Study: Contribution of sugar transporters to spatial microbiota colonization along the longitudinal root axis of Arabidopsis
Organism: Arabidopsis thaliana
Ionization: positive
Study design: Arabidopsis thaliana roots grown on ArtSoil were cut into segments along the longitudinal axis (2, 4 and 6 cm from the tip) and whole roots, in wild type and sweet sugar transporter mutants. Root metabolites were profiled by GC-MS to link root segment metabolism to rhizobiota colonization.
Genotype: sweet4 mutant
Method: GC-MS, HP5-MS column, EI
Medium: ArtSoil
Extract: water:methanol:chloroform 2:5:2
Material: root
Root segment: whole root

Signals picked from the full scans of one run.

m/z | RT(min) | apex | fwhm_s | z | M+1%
83.1 | 8.64 | 4.2e3 | 2 | - | -
97.0 | 8.64 | 2.8e3 | 3 | - | -
70.1 | 8.64 | 9.3e3 | 3 | - | -
173.1 | 8.64 | 6.2e3 | 1 | - | -
156.1 | 8.64 | 5.1e3 | 1 | - | -
128.1 | 8.64 | 4.9e3 | 2 | - | -
112.1 | 8.64 | 3.6e3 | 2 | - | -
113.1 | 8.65 | 1.0e4 | 2 | - | -
126.1 | 8.65 | 8.5e3 | 3 | - | -
98.0 | 8.65 | 2.8e3 | 3 | - | -
82.0 | 8.65 | 2.1e3 | 3 | - | -
204.1 | 8.65 | 1.7e4 | 1 | - | -
293.1 | 8.65 | 4.1e3 | 1 | - | -
129.0 | 8.65 | 1.3e4 | 2 | - | -
101.0 | 8.65 | 7.6e3 | 2 | - | -
217.1 | 8.65 | 6.4e3 | 2 | - | -
93.0 | 8.65 | 2.7e3 | 2 | - | -
87.0 | 8.66 | 1.6e4 | 2 | - | -
116.0 | 8.66 | 1.3e4 | 2 | - | -
89.0 | 8.66 | 1.2e4 | 2 | - | -
203.0 | 8.66 | 1.2e4 | 2 | - | -
373.1 | 8.66 | 9.6e3 | 1 | 1 | 34
102.0 | 8.66 | 5.7e3 | 2 | - | -
241.0 | 8.66 | 4.0e3 | 2 | 1 | 22
159.0 | 8.66 | 3.8e3 | 2 | - | -
96.0 | 8.66 | 2.6e3 | 3 | - | -
295.0 | 8.66 | 2.2e3 | 2 | - | -
359.0 | 8.66 | 2.1e3 | 2 | 1 | 36
197.0 | 8.66 | 1.6e4 | 2 | 1 | 15
107.0 | 8.66 | 1.5e4 | 2 | 1 | 13
61.0 | 8.66 | 1.5e4 | 2 | 1 | 10
178.0 | 8.66 | 1.4e4 | 2 | - | -
145.0 | 8.66 | 1.3e4 | 2 | - | -
239.0 | 8.66 | 1.3e4 | 2 | 1 | 26
123.0 | 8.66 | 1.2e4 | 2 | 1 | 9
120.0 | 8.66 | 1.1e4 | 2 | - | -
104.0 | 8.66 | 1.1e4 | 2 | - | -
180.0 | 8.66 | 1.1e4 | 2 | - | -
175.0 | 8.66 | 1.0e4 | 2 | - | -
161.0 | 8.66 | 8.6e3 | 2 | - | -
176.0 | 8.66 | 8.0e3 | 2 | - | -
287.0 | 8.66 | 7.3e3 | 2 | 1 | 16
297.1 | 8.66 | 7.1e3 | 2 | - | -
91.0 | 8.66 | 6.5e3 | 2 | - | -
106.0 | 8.66 | 4.9e3 | 2 | - | -
138.9 | 8.66 | 4.8e3 | 2 | - | -
89.8 | 8.66 | 4.5e3 | 2 | - | -
237.0 | 8.66 | 4.4e3 | 2 | - | -
88.0 | 8.66 | 3.5e3 | 2 | - | -
296.2 | 8.66 | 2.1e3 | 1 | - | -
311.0 | 8.66 | 2.0e3 | 1 | - | -
387.1 | 8.66 | 5.7e3 | 1 | 1 | 35
252.0 | 8.66 | 3.4e3 | 1 | - | -
143.0 | 8.66 | 3.1e3 | 2 | - | -
161.9 | 8.66 | 2.3e3 | 2 | - | -
224.0 | 8.70 | 3.7e3 | 2 | - | -
254.0 | 8.70 | 3.0e3 | 2 | - | -
238.1 | 8.70 | 2.8e3 | 1 | - | -
286.0 | 8.71 | 2.9e3 | 2 | 1 | 27
146.1 | 8.72 | 1.2e4 | 2 | - | -
144.0 | 8.72 | 4.8e3 | 2 | - | -
71.1 | 8.73 | 1.3e4 | 2 | - | -
129.0 | 8.73 | 1.2e4 | 1 | - | -
85.1 | 8.73 | 1.0e4 | 2 | - | -
99.1 | 8.73 | 3.5e3 | 6 | - | -
142.0 | 8.73 | 2.0e3 | 1 | - | -
101.0 | 8.74 | 1.0e4 | 2 | - | -
116.0 | 8.74 | 6.3e3 | 2 | - | -
113.1 | 8.74 | 2.9e3 | 2 | - | -
181.0 | 8.75 | 1.4e4 | 2 | 1 | 11
164.9 | 8.75 | 2.5e3 | 2 | - | -
171.0 | 8.76 | 1.1e4 | 1 | 1 | 15
155.0 | 8.76 | 1.0e4 | 2 | 1 | 14
163.0 | 8.76 | 4.7e3 | 2 | 1 | 12
137.0 | 8.76 | 3.5e3 | 2 | - | -
143.0 | 8.76 | 2.1e3 | 3 | - | -
280.0 | 8.78 | 2.1e3 | 1 | - | -
211.1 | 8.78 | 6.0e3 | 2 | 1 | 16
83.0 | 8.78 | 2.5e3 | 3 | - | -
68.0 | 8.78 | 2.4e3 | 2 | - | -
265.0 | 8.78 | 2.0e3 | 2 | 1 | 28
112.1 | 8.79 | 1.9e3 | 2 | - | -
113.1 | 8.79 | 2.8e3 | 3 | - | -
185.0 | 8.79 | 2.1e3 | 3 | - | -
183.0 | 8.80 | 1.5e4 | 1 | - | -
341.0 | 8.80 | 2.6e3 | 2 | - | -
231.1 | 8.82 | 1.0e4 | 1 | 1 | 24
136.0 | 8.83 | 1.0e4 | 2 | 1 | 16
106.0 | 8.83 | 7.1e3 | 1 | - | -
173.0 | 8.86 | 3.0e3 | 1 | - | -
129.0 | 8.86 | 2.8e3 | 2 | - | -
117.0 | 8.87 | 1.2e4 | 2 | - | -
219.1 | 8.87 | 7.6e3 | 1 | - | -
146.1 | 8.87 | 5.4e3 | 2 | - | -
132.0 | 8.87 | 3.7e3 | 2 | - | -
218.1 | 8.87 | 4.2e3 | 1 | - | -
220.1 | 8.87 | 2.4e3 | 2 | - | -
210.9 | 8.87 | 2.1e3 | 1 | 1 | 20
100.0 | 8.87 | 3.3e3 | 2 | - | -
102.0 | 8.90 | 4.2e3 | 2 | - | -
142.1 | 8.92 | 1.1e4 | 2 | - | -
143.0 | 8.92 | 2.3e3 | 2 | - | -
341.0 | 8.93 | 2.6e3 | 2 | 1 | 36
84.1 | 8.94 | 3.9e3 | 2 | - | -
156.0 | 8.94 | 2.8e3 | 2 | - | -
155.1 | 8.94 | 2.3e3 | 1 | - | -
85.1 | 8.94 | 9.0e3 | 2 | - | -
99.1 | 8.94 | 2.2e3 | 2 | - | -
117.0 | 9.00 | 7.6e3 | 3 | - | -
112.0 | 9.01 | 4.5e3 | 1 | - | -
256.0 | 9.01 | 2.8e3 | 1 | 1 | 23
162.0 | 9.01 | 3.0e3 | 1 | - | -
217.0 | 9.01 | 3.0e3 | 4 | - | -
132.0 | 9.01 | 2.6e3 | 4 | - | -
86.0 | 9.02 | 9.6e3 | 2 | - | -
100.0 | 9.02 | 6.4e3 | 2 | - | -
276.1 | 9.02 | 6.2e3 | 2 | 1 | 29
101.0 | 9.03 | 2.1e3 | 2 | - | -
133.0 | 9.03 | 9.0e3 | 2 | - | -
145.0 | 9.03 | 2.2e3 | 2 | - | -
172.0 | 9.04 | 1.2e4 | 2 | - | -
129.0 | 9.04 | 8.1e3 | 2 | - | -
173.0 | 9.04 | 8.1e3 | 1 | - | -
116.0 | 9.04 | 5.4e3 | 2 | - | -
218.1 | 9.04 | 3.6e3 | 1 | 1 | 27
61.0 | 9.04 | 2.5e3 | 2 | - | -
262.1 | 9.04 | 2.2e3 | 2 | - | -
183.0 | 9.05 | 4.6e3 | 2 | - | -
156.1 | 9.05 | 3.0e3 | 2 | - | -
207.0 | 9.09 | 5.8e3 | 2 | 1 | 23
325.0 | 9.10 | 1.7e4 | 1 | 1 | 36
310.9 | 9.10 | 2.2e3 | 2 | - | -
250.9 | 9.10 | 2.0e3 | 1 | - | -
190.9 | 9.10 | 2.0e3 | 3 | - | -
144.0 | 9.11 | 2.5e3 | 2 | - | -
116.0 | 9.11 | 6.8e3 | 2 | - | -
240.0 | 9.11 | 2.7e3 | 1 | 1 | 23
101.0 | 9.11 | 2.0e3 | 4 | - | -
85.1 | 9.14 | 1.4e4 | 2 | - | -
84.1 | 9.14 | 4.6e3 | 2 | - | -
155.1 | 9.14 | 2.8e3 | 2 | - | -
169.1 | 9.14 | 2.1e3 | 3 | - | -
131.0 | 9.14 | 1.3e4 | 2 | - | -
113.1 | 9.14 | 6.6e3 | 1 | 1 | 15
70.1 | 9.14 | 4.9e3 | 2 | - | -
99.1 | 9.14 | 4.4e3 | 2 | - | -
83.1 | 9.14 | 2.9e3 | 2 | - | -
185.0 | 9.14 | 2.7e3 | 2 | - | -
203.0 | 9.14 | 2.6e3 | 1 | - | -
239.0 | 9.14 | 2.0e3 | 2 | - | -
254.1 | 9.15 | 4.5e3 | 2 | 1 | 25
136.0 | 9.16 | 1.9e3 | 2 | - | -
180.0 | 9.16 | 4.0e3 | 2 | 1 | 17
183.0 | 9.22 | 3.0e3 | 2 | - | -
71.1 | 9.24 | 5.6e3 | 3 | - | -
85.1 | 9.24 | 4.2e3 | 3 | - | -
129.0 | 9.26 | 2.2e3 | 2 | - | -
116.0 | 9.27 | 6.4e3 | 1 | - | -
202.0 | 9.27 | 3.7e3 | 1 | 1 | 21
179.0 | 9.27 | 3.3e3 | 2 | - | -
144.0 | 9.27 | 3.1e3 | 1 | - | -
227.1 | 9.27 | 1.4e4 | 1 | 1 | 14
100.0 | 9.27 | 6.8e3 | 2 | - | -
186.0 | 9.27 | 3.8e3 | 1 | 1 | 14
191.0 | 9.28 | 2.4e3 | 2 | 1 | 22
189.0 | 9.28 | 1.5e4 | 2 | - | -
292.1 | 9.28 | 1.2e4 | 2 | 1 | 29
205.1 | 9.28 | 5.5e3 | 2 | 1 | 24
133.0 | 9.28 | 5.2e3 | 2 | - | -
102.0 | 9.28 | 4.4e3 | 2 | - | -
190.1 | 9.28 | 3.6e3 | 1 | - | -
307.0 | 9.28 | 2.7e3 | 1 | 1 | 30
103.0 | 9.29 | 8.1e3 | 2 | 1 | 15
217.0 | 9.29 | 2.5e3 | 2 | - | -
119.0 | 9.29 | 2.3e3 | 2 | - | -
117.0 | 9.29 | 6.8e3 | 2 | - | -
101.0 | 9.29 | 5.3e3 | 2 | - | -
340.9 | 9.31 | 2.7e3 | 1 | 1 | 28
222.0 | 9.31 | 2.3e3 | 2 | 1 | 19
174.1 | 9.33 | 5.8e3 | 2 | - | -
86.0 | 9.33 | 4.3e3 | 2 | - | -
175.1 | 9.33 | 2.2e3 | 2 | - | -
285.1 | 9.33 | 1.1e4 | 1 | 1 | 23
135.0 | 9.33 | 3.0e3 | 2 | - | -
227.0 | 9.33 | 2.6e3 | 2 | 1 | 23
241.1 | 9.35 | 1.8e4 | 1 | 1 | 24
113.0 | 9.35 | 4.8e3 | 2 | - | -
255.1 | 9.36 | 9.8e3 | 1 | - | -
256.1 | 9.36 | 9.0e3 | 1 | - | -
99.0 | 9.36 | 8.5e3 | 1 | - | -
257.0 | 9.36 | 3.5e3 | 1 | 1 | 28
115.0 | 9.37 | 2.9e3 | 2 | - | -
143.0 | 9.38 | 4.9e3 | 2 | - | -
129.0 | 9.41 | 2.6e3 | 2 | - | -
103.0 | 9.42 | 5.8e3 | 2 | - | -
191.0 | 9.42 | 2.2e3 | 2 | 1 | 20
221.1 | 9.45 | 1.1e4 | 2 | 1 | 27
355.1 | 9.45 | 6.1e3 | 1 | 1 | 27
281.0 | 9.46 | 6.3e3 | 2 | 1 | 24
267.0 | 9.46 | 4.7e3 | 2 | - | -
443.2 | 9.46 | 4.2e3 | 2 | - | -
444.1 | 9.46 | 2.2e3 | 1 | - | -
217.1 | 9.46 | 4.0e3 | 2 | - | -
132.0 | 9.51 | 1.1e4 | 2 | - | -
171.1 | 9.51 | 3.2e3 | 1 | - | -
143.0 | 9.51 | 2.3e3 | 2 | - | -
61.0 | 9.51 | 2.0e3 | 2 | - | -
81.1 | 9.51 | 7.6e3 | 2 | - | -
187.1 | 9.51 | 2.8e3 | 1 | - | -
185.1 | 9.51 | 2.0e3 | 2 | - | -
110.1 | 9.52 | 1.6e4 | 2 | - | -
95.1 | 9.52 | 1.5e4 | 1 | - | -
70.1 | 9.52 | 1.5e4 | 2 | - | -
96.1 | 9.52 | 1.5e4 | 2 | - | -
82.1 | 9.52 | 1.2e4 | 2 | - | -
157.1 | 9.52 | 7.3e3 | 2 | 1 | 17
67.0 | 9.52 | 7.1e3 | 2 | - | -
86.1 | 9.52 | 5.0e3 | 2 | - | -
141.1 | 9.52 | 2.4e3 | 2 | - | -
153.1 | 9.52 | 2.4e3 | 1 | - | -
240.0 | 9.54 | 2.6e3 | 1 | - | -
241.1 | 9.55 | 1.3e4 | 1 | 1 | 23
256.1 | 9.55 | 3.7e3 | 2 | 1 | 23
151.0 | 9.59 | 2.5e3 | 2 | - | -
193.0 | 9.60 | 1.2e4 | 2 | 1 | 17
119.0 | 9.60 | 1.0e4 | 2 | 1 | 13
146.1 | 9.60 | 6.0e3 | 2 | - | -
118.0 | 9.60 | 4.2e3 | 2 | - | -
91.0 | 9.60 | 3.8e3 | 2 | - | -
159.0 | 9.60 | 3.0e3 | 1 | - | -
114.1 | 9.60 | 1.7e4 | 1 | - | -
132.0 | 9.60 | 1.5e4 | 2 | - | -
131.0 | 9.60 | 1.5e4 | 2 | - | -
101.0 | 9.60 | 1.4e4 | 2 | - | -
130.0 | 9.60 | 1.4e4 | 2 | - | -
190.1 | 9.60 | 1.3e4 | 1 | - | -
217.1 | 9.60 | 1.0e4 | 1 | - | -
72.1 | 9.60 | 9.0e3 | 2 | - | -
191.0 | 9.60 | 7.5e3 | 1 | 1 | 24
163.1 | 9.60 | 7.1e3 | 1 | - | -
172.1 | 9.60 | 6.6e3 | 1 | - | -
102.0 | 9.60 | 6.0e3 | 1 | - | -
144.0 | 9.60 | 4.9e3 | 1 | - | -
208.1 | 9.60 | 4.8e3 | 2 | - | -
86.0 | 9.60 | 4.5e3 | 1 | - | -
70.0 | 9.60 | 4.3e3 | 2 | - | -
85.1 | 9.60 | 4.2e3 | 3 | - | -
89.0 | 9.60 | 3.8e3 | 2 | - | -
158.0 | 9.60 | 3.5e3 | 2 | - | -
99.1 | 9.60 | 3.4e3 | 2 | - | -
175.0 | 9.60 | 3.3e3 | 2 | - | -
88.0 | 9.60 | 3.2e3 | 2 | - | -
87.0 | 9.60 | 2.9e3 | 2 | - | -
129.0 | 9.60 | 2.9e3 | 2 | - | -
173.1 | 9.60 | 2.7e3 | 1 | - | -
202.1 | 9.60 | 2.5e3 | 2 | - | -
61.0 | 9.60 | 2.5e3 | 2 | - | -
84.0 | 9.60 | 2.3e3 | 2 | - | -
142.0 | 9.60 | 2.3e3 | 1 | - | -
262.0 | 9.60 | 2.1e3 | 1 | 1 | 31
103.0 | 9.61 | 1.3e4 | 2 | 1 | 13
115.1 | 9.61 | 1.0e4 | 1 | - | -
174.0 | 9.61 | 8.3e3 | 2 | - | -
135.0 | 9.61 | 3.7e3 | 2 | - | -
71.1 | 9.61 | 3.7e3 | 3 | - | -
113.0 | 9.61 | 2.4e3 | 2 | - | -
143.0 | 9.61 | 2.1e3 | 2 | - | -
128.0 | 9.61 | 2.0e3 | 2 | - | -
160.0 | 9.61 | 2.0e3 | 1 | - | -
185.0 | 9.62 | 2.0e3 | 2 | - | -
281.0 | 9.64 | 2.2e3 | 2 | 1 | 27
221.0 | 9.65 | 3.4e3 | 2 | - | -
230.1 | 9.65 | 2.0e3 | 1 | - | -
129.0 | 9.68 | 2.0e3 | 2 | - | -
141.1 | 9.72 | 1.5e4 | 2 | 1 | 15
179.0 | 9.72 | 2.1e3 | 2 | 1 | 18
202.0 | 9.72 | 1.9e3 | 1 | - | -
101.0 | 9.76 | 2.6e3 | 2 | - | -
116.0 | 9.76 | 2.4e3 | 2 | - | -
247.0 | 9.76 | 3.5e3 | 1 | 1 | 20
198.0 | 9.78 | 2.5e3 | 2 | - | -
95.0 | 9.79 | 2.4e3 | 2 | - | -
240.1 | 9.81 | 5.9e3 | 1 | 1 | 20
281.0 | 9.81 | 2.4e3 | 2 | 1 | 29
221.0 | 9.82 | 4.2e3 | 2 | - | -
306.1 | 9.82 | 7.1e3 | 1 | - | -
234.1 | 9.82 | 4.0e3 | 2 | 1 | 24
233.1 | 9.82 | 3.9e3 | 2 | - | -
116.0 | 9.82 | 2.8e3 | 2 | - | -
143.0 | 9.82 | 4.1e3 | 2 | - | -
307.1 | 9.82 | 2.9e3 | 1 | 1 | 33
203.1 | 9.82 | 2.4e3 | 2 | - | -
145.1 | 9.83 | 1.1e4 | 1 | - | -
111.1 | 9.83 | 5.1e3 | 1 | - | -
303.1 | 9.83 | 2.1e3 | 1 | 1 | 32
219.0 | 9.83 | 1.9e3 | 2 | - | -
171.1 | 9.88 | 1.7e4 | 2 | - | -
172.1 | 9.89 | 3.6e3 | 3 | - | -
230.1 | 9.90 | 6.7e3 | 2 | - | -
293.1 | 9.90 | 1.5e4 | 2 | - | -
203.1 | 9.90 | 1.5e4 | 2 | - | -
131.0 | 9.90 | 1.4e4 | 2 | - | -
202.1 | 9.90 | 1.4e4 | 1 | - | -
130.0 | 9.90 | 1.4e4 | 2 | - | -
133.0 | 9.90 | 1.2e4 | 2 | - | -
320.1 | 9.90 | 1.2e4 | 2 | 1 | 34
132.0 | 9.90 | 8.3e3 | 2 | - | -
102.1 | 9.90 | 7.0e3 | 2 | - | -
204.0 | 9.90 | 6.2e3 | 2 | - | -
294.1 | 9.90 | 6.0e3 | 1 | 1 | 23
191.1 | 9.90 | 4.9e3 | 2 | 1 | 24
115.0 | 9.90 | 4.8e3 | 3 | - | -
217.1 | 9.90 | 3.8e3 | 4 | - | -
174.0 | 9.90 | 3.1e3 | 2 | - | -
186.1 | 9.90 | 3.1e3 | 2 | - | -
160.1 | 9.90 | 2.9e3 | 1 | - | -
158.0 | 9.90 | 2.4e3 | 2 | - | -
188.0 | 9.90 | 2.0e3 | 2 | - | -
205.0 | 9.90 | 2.0e3 | 2 | - | -
216.0 | 9.90 | 1.9e3 | 2 | - | -
114.1 | 9.90 | 6.4e3 | 2 | - | -
159.0 | 9.90 | 3.0e3 | 2 | - | -
168.1 | 9.90 | 2.3e3 | 2 | - | -
231.0 | 9.90 | 2.3e3 | 2 | - | -
156.1 | 9.90 | 2.0e3 | 2 | - | -
112.1 | 9.91 | 9.5e3 | 2 | - | -
140.1 | 9.91 | 6.5e3 | 1 | - | -
67.0 | 9.91 | 2.9e3 | 2 | - | -
70.1 | 9.91 | 1.8e4 | 2 | - | -
127.1 | 9.91 | 1.6e4 | 2 | - | -
84.1 | 9.91 | 1.4e4 | 2 | - | -
198.2 | 9.91 | 1.4e4 | 2 | 1 | 24
98.1 | 9.91 | 1.3e4 | 1 | - | -
113.1 | 9.91 | 1.2e4 | 2 | - | -
126.1 | 9.91 | 1.0e4 | 2 | - | -
83.1 | 9.91 | 9.6e3 | 2 | - | -
97.1 | 9.91 | 9.1e3 | 2 | - | -
155.1 | 9.91 | 6.2e3 | 2 | - | -
154.1 | 9.91 | 4.7e3 | 2 | - | -
169.1 | 9.91 | 4.0e3 | 2 | - | -
111.1 | 9.91 | 3.6e3 | 2 | - | -
82.1 | 9.91 | 2.9e3 | 2 | - | -
173.0 | 9.91 | 2.7e3 | 3 | - | -
68.1 | 9.91 | 2.6e3 | 2 | - | -
141.1 | 9.91 | 8.8e3 | 2 | - | -
228.1 | 9.91 | 6.5e3 | 1 | 1 | 26
89.0 | 9.91 | 4.1e3 | 2 | - | -
157.1 | 9.91 | 3.3e3 | 2 | - | -
96.1 | 9.91 | 2.6e3 | 2 | - | -
142.0 | 9.93 | 3.6e3 | 2 | - | -
116.0 | 9.95 | 2.1e3 | 2 | - | -
174.1 | 9.95 | 7.1e3 | 1 | 1 | 20
228.0 | 9.97 | 2.1e3 | 2 | - | -
156.0 | 9.98 | 2.9e3 | 2 | - | -
283.1 | 9.99 | 7.0e3 | 2 | 1 | 27
337.1 | 9.99 | 4.2e3 | 2 | 1 | 27
181.1 | 9.99 | 3.1e3 | 2 | - | -
153.0 | 9.99 | 2.3e3 | 2 | - | -
238.0 | 9.99 | 2.0e3 | 1 | - | -
267.0 | 9.99 | 8.2e3 | 2 | 1 | 30
191.0 | 9.99 | 4.1e3 | 2 | 1 | 19
158.0 | 9.99 | 3.5e3 | 1 | - | -
281.0 | 9.99 | 1.4e4 | 2 | 1 | 29
355.1 | 9.99 | 8.5e3 | 2 | 1 | 34
261.0 | 9.99 | 4.2e3 | 2 | 1 | 28
443.1 | 10.00 | 4.3e3 | 2 | 1 | 46
205.0 | 10.00 | 2.0e3 | 2 | - | -
254.1 | 10.00 | 6.2e3 | 2 | 1 | 27
239.1 | 10.00 | 7.6e3 | 2 | - | -
240.0 | 10.00 | 2.2e3 | 1 | - | -
97.0 | 10.01 | 2.7e3 | 3 | - | -
146.1 | 10.01 | 3.8e3 | 3 | - | -
72.1 | 10.03 | 1.0e4 | 2 | - | -
145.1 | 10.04 | 1.2e4 | 2 | - | -
114.1 | 10.04 | 7.1e3 | 2 | - | -
128.1 | 10.04 | 5.4e3 | 2 | - | -
111.1 | 10.04 | 5.2e3 | 2 | - | -
143.1 | 10.04 | 5.1e3 | 2 | - | -
95.0 | 10.04 | 2.2e3 | 2 | - | -
219.1 | 10.04 | 2.2e3 | 1 | - | -
303.1 | 10.04 | 2.0e3 | 2 | - | -
100.0 | 10.05 | 2.3e3 | 2 | - | -
243.0 | 10.05 | 2.8e3 | 2 | - | -
139.0 | 10.06 | 2.4e3 | 2 | - | -
181.1 | 10.06 | 2.3e3 | 2 | - | -
102.0 | 10.06 | 2.9e3 | 2 | - | -
220.1 | 10.07 | 1.2e4 | 2 | 1 | 20
275.1 | 10.07 | 2.0e3 | 2 | - | -
154.0 | 10.07 | 2.8e3 | 2 | - | -
83.0 | 10.08 | 2.2e3 | 3 | - | -
143.1 | 10.08 | 5.8e3 | 2 | - | -
141.1 | 10.08 | 4.6e3 | 2 | - | -
129.1 | 10.08 | 6.6e3 | 2 | - | -
159.1 | 10.08 | 3.9e3 | 2 | - | -
217.1 | 10.09 | 2.7e3 | 2 | - | -
71.1 | 10.13 | 3.9e3 | 4 | - | -
97.0 | 10.14 | 2.9e3 | 2 | - | -
141.0 | 10.14 | 2.2e3 | 2 | - | -
143.0 | 10.14 | 3.0e3 | 2 | - | -
103.0 | 10.15 | 5.9e3 | 2 | - | -
